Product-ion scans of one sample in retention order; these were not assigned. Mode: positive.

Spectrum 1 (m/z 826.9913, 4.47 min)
136.079 26
185.168 18
213.163 31
217.135 27
244.135 100
245.134 30
261.126 10
358.226 10
376.232 21
517.318 43
517.823 17
639.376 21
639.880 18
640.369 10
669.412 24
720.909 19
721.415 20
826.988 28

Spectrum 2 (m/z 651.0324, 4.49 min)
70.067 7
120.084 100
121.085 8
129.105 10
141.105 15
169.101 20
186.129 8
199.112 11
217.138 33
219.154 90
220.157 17
227.107 37
245.134 14
247.150 44
248.152 7
316.173 8
318.190 7
326.178 16

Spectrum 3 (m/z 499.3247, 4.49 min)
70.067 26
86.098 59
120.083 19
155.084 17
183.153 41
211.147 25
231.175 49
239.155 64
256.180 23
265.171 92
279.168 24
296.174 21
313.205 33
313.698 75
314.201 29
327.697 100
328.199 38
410.258 19

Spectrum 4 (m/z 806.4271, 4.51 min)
120.083 9
141.104 14
169.100 27
199.112 11
227.107 52
265.161 11
316.172 11
326.178 47
374.180 11
413.227 8
473.251 9
491.261 84
492.265 23
542.273 14
638.331 12
641.343 23
642.347 9
806.425 100

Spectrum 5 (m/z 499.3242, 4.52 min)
70.068 50
86.099 80
155.085 31
183.153 48
231.175 48
239.155 72
240.163 30
242.130 17
256.183 30
265.172 100
274.160 21
296.177 33
313.205 44
313.699 68
314.202 31
327.696 73
328.197 31
413.238 17

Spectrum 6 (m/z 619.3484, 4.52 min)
120.083 73
141.106 10
169.101 13
204.139 14
217.138 30
219.154 100
220.157 15
227.108 40
245.133 21
247.149 62
318.188 10
326.178 32
351.210 24
450.282 12
460.758 19
461.261 11
496.277 13
540.017 20

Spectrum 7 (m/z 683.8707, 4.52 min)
120.083 68
129.105 16
169.100 15
169.136 18
186.127 16
217.138 31
219.154 100
220.158 15
227.107 27
245.134 18
247.149 73
248.153 16
318.189 18
326.179 29
480.257 17
525.279 22
560.801 15
561.301 17

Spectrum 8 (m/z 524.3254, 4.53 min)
86.098 8
119.052 4
136.078 100
137.081 10
214.160 3
215.144 3
240.102 5
249.165 30
250.168 6
253.171 4
258.114 11
271.182 7
277.161 8
288.209 9
353.191 3
371.201 8
401.296 10
514.384 9

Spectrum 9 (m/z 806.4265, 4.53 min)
120.084 12
136.079 11
141.106 14
169.100 26
199.109 15
227.108 63
245.133 11
265.160 12
316.171 13
326.177 41
374.180 10
491.260 77
492.263 19
542.272 10
613.348 9
638.332 13
641.344 25
806.426 100

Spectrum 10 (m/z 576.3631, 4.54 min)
70.067 14
86.099 28
155.084 19
183.153 30
211.149 18
231.175 40
331.200 13
342.211 33
342.712 14
356.208 18
390.739 47
391.240 24
404.736 100
405.237 50
410.260 18
447.281 24
447.782 15
461.280 21

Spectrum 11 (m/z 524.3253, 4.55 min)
86.099 11
129.068 5
136.078 100
137.081 10
214.160 4
215.144 5
240.103 7
249.165 26
250.168 5
253.172 4
258.114 10
271.183 8
277.160 7
288.210 10
353.188 4
371.200 8
401.294 9
514.380 8

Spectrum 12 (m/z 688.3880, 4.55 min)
116.073 18
155.084 13
169.137 100
197.135 29
229.158 14
280.170 8
310.217 9
338.142 67
339.145 12
393.260 11
409.214 38
437.213 65
438.213 16
550.298 12
568.346 14
568.851 16
573.326 15
683.412 9

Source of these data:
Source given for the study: food fermentation metagenome
MS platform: maXis
Preparation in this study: Standard ethanol extraction; C18 reversed-phase UHPLC on a Bruker maXis Impact, positive polarity LC-MS/MS.
Extract: ethanol
Food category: Cheese_buffalo_curd
Material: sarro di bufala cheese
Method: C18 RP-UHPLC, positive, maXis Impact
Study: GFOP - Food - Plate7 cheese
